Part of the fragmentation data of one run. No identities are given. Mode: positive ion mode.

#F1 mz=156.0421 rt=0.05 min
strong (>30%): 156.0421 113.9640 72.9378 131.9743
medium (5-30%): 90.9482 74.0971 115.9644 130.0630 114.9661 74.9381 108.9584 132.9762
weak (<5%): 73.9382 133.9745 92.9485 141.9581

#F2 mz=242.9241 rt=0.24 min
strong (>30%): 203.0525 106.9510
medium (5-30%): 90.9771 80.9487 91.9049 144.9855 145.0953 87.0414

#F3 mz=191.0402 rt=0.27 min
strong (>30%): 191.0403
medium (5-30%): 173.0297 62.9825
weak (<5%): 174.0137 134.0190 132.9870 174.9976

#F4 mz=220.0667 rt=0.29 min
strong (>30%): 177.0611 159.0505 220.0667
medium (5-30%): 87.9776 104.9927 162.0501 203.0387 80.9485 62.9825 160.0539
weak (<5%): 178.0647 82.9455 86.9935 160.0346

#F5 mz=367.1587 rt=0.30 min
strong (>30%): 140.0682
medium (5-30%): 135.0030 191.0403 191.0767
weak (<5%): 74.0971 141.0717

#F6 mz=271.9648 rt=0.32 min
strong (>30%): 214.0063
medium (5-30%): 80.9485 96.9223 82.9454 271.9642 98.9194 62.9824
weak (<5%): 234.9822 212.9995 215.0093 212.9742

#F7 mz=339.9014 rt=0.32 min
strong (>30%): 164.0294 164.9194
medium (5-30%): 162.0503 120.0034 212.9728 169.9863 164.9310 222.8799 62.9825 135.0029 154.9695 220.0689 150.0140
weak (<5%): 192.0244 280.9608 80.9484 238.9524 165.0337

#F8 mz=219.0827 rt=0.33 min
strong (>30%): 219.0830 159.0505 177.0611
medium (5-30%): 162.0504 62.9825 86.9936 85.0289 87.9773
weak (<5%): 203.0401 84.0450 202.0560 172.0968

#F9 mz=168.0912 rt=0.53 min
strong (>30%): 121.0845
medium (5-30%): 120.0811 122.0879
weak (<5%): 104.0580

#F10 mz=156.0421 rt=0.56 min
strong (>30%): 156.0421 113.9640 110.0717 72.9378 131.9744
medium (5-30%): 115.9644 90.9481 74.0971 130.0631 108.9585 133.9751 132.9770 132.9582 74.9381 114.9662 56.9657
weak (<5%): 95.0607 100.9096

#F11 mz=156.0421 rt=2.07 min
strong (>30%): 156.0421 113.9639 72.9378 131.9742
medium (5-30%): 90.9482 115.9643 74.0971 130.0630 133.9747 74.9381 114.9654 108.9584
weak (<5%): 110.0720 92.9484 73.9383 55.9281 98.8736

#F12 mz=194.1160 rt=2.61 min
strong (>30%): 194.1170 135.0441
medium (5-30%): 58.0659
weak (<5%): 84.9604 107.0494 136.0473

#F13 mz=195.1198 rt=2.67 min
strong (>30%): 135.0443 195.1207 58.0660
medium (5-30%): 113.9638 131.9744 136.0478 84.9602
weak (<5%): 62.9528 116.8808

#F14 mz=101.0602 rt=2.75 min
strong (>30%): 59.0500 101.0602
medium (5-30%): 97.0081
weak (<5%): 56.9656

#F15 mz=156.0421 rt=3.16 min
strong (>30%): 113.9640 156.0421 72.9378 131.9743
medium (5-30%): 115.9644 90.9482 74.0973 133.9747 130.0631 114.9660 74.9381 108.9584 132.9766
weak (<5%): 73.9382 91.9031 154.1747 92.9483

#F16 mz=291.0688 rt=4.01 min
strong (>30%): 211.1117
medium (5-30%): 291.0682 193.1010

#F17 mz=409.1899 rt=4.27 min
strong (>30%): 227.0592
medium (5-30%): 245.0704 209.0487 316.9299 63.8984 98.9578

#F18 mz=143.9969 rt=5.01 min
strong (>30%): 122.0195 84.9603
medium (5-30%): 121.9664 102.9707 79.0185 88.0238 97.0081 120.9812 120.0237
weak (<5%): 56.9656 134.0126

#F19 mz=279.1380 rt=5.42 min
strong (>30%): 233.1059 251.1165
medium (5-30%): 215.0957 80.9484 149.0236 56.9656

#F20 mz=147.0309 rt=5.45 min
strong (>30%): 124.0151
medium (5-30%): 123.9644 142.0258 122.0195 97.0083 147.0309
weak (<5%): 130.0289 64.9280

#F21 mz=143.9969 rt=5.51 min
strong (>30%): 122.0194 84.9603 79.0185 88.0237
medium (5-30%): 121.9664 102.9706 56.9656 120.0239 120.9810 97.0080 70.0132
weak (<5%): 62.9298 134.0124

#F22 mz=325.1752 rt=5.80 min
strong (>30%): 325.1751 307.1652 62.9825
medium (5-30%): 305.6857 64.9783 156.9641 168.0973 64.9962 65.9448

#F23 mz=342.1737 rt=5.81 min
strong (>30%): 319.1583 301.1467
medium (5-30%): 337.1665 56.9656 320.1631 109.8794 338.1672 297.9489 140.8829 184.0411
weak (<5%): 92.8928 62.8883 54.9448

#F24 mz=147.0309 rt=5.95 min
strong (>30%): 124.0151 123.9646
medium (5-30%): 119.0495 142.0254 91.0547 147.0309 64.9281 130.0289 122.0195
weak (<5%): 97.0080 123.0233

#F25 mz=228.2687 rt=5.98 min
strong (>30%): 228.2683
medium (5-30%): 57.0707

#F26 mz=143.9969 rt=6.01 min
strong (>30%): 122.0195 79.0185 84.9603 88.0237 121.9664
medium (5-30%): 102.9707 56.9656 70.0131 120.9814 97.0080 62.9299 134.0125 97.0288 103.9561
weak (<5%): 120.0233 81.0150 120.9656

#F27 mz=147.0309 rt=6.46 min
strong (>30%): 124.0151 123.9645
medium (5-30%): 142.0255 64.9280 130.0289 105.9540 56.9657 97.0082 147.0316
weak (<5%): 104.9078 111.9943

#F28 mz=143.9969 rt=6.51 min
strong (>30%): 121.9664 84.9603 79.0185 122.0194 88.0237
medium (5-30%): 62.9297 102.9707 56.9656 120.9808 120.9650 103.9561 134.0126 70.0132 97.0290
weak (<5%): 97.0081 120.0238 116.0019

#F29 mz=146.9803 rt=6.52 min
strong (>30%): 124.0151 123.9646
medium (5-30%): 64.9279 142.0257 130.0290 97.0082 105.9540 122.0195
weak (<5%): 119.0848 56.9656

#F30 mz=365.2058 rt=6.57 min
strong (>30%): 365.2061
medium (5-30%): 62.9825 347.1961 253.0816 172.0474
weak (<5%): 225.0856 116.9928 77.9695 348.1979 129.0722 89.9699 70.1040 54.9591

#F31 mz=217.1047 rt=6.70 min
strong (>30%): 217.1045
medium (5-30%): 80.9485 157.0264 153.9366
weak (<5%): 68.9285 69.9326 79.0692

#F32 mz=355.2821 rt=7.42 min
strong (>30%): 355.2820
medium (5-30%): 95.0165 93.0370 117.0735 100.0754
weak (<5%): 99.0921 79.0215 80.9482

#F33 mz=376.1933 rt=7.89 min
strong (>30%): 335.1664
medium (5-30%): 333.1475 336.1703 331.1356
weak (<5%): 248.7788 376.1900 371.6982 170.1759 164.8483

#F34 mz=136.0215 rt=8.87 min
strong (>30%): 136.0216
medium (5-30%): 109.0765 95.0610
weak (<5%): 79.0455 107.0615

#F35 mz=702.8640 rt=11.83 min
strong (>30%): 226.9514 158.9641 90.9771
medium (5-30%): 362.9261 91.9044 65.0802

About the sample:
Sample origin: Rattus norvegicus
MS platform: Q Exactive
Study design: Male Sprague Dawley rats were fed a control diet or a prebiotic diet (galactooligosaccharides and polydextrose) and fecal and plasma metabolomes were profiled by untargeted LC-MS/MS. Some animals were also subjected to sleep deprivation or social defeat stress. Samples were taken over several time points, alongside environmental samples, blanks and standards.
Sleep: ad libitum
Method: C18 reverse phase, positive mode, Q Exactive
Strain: Sprague Dawley
Material: blood plasma
Extract: methanol-water methanol-water (4:1)
Time: time point 4
Treatment: prebiotic diet (GOS and polydextrose)
Latitude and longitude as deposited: 42.06 N, 87.67 W
Title: ONR Primary - Stool and Plasma
Repository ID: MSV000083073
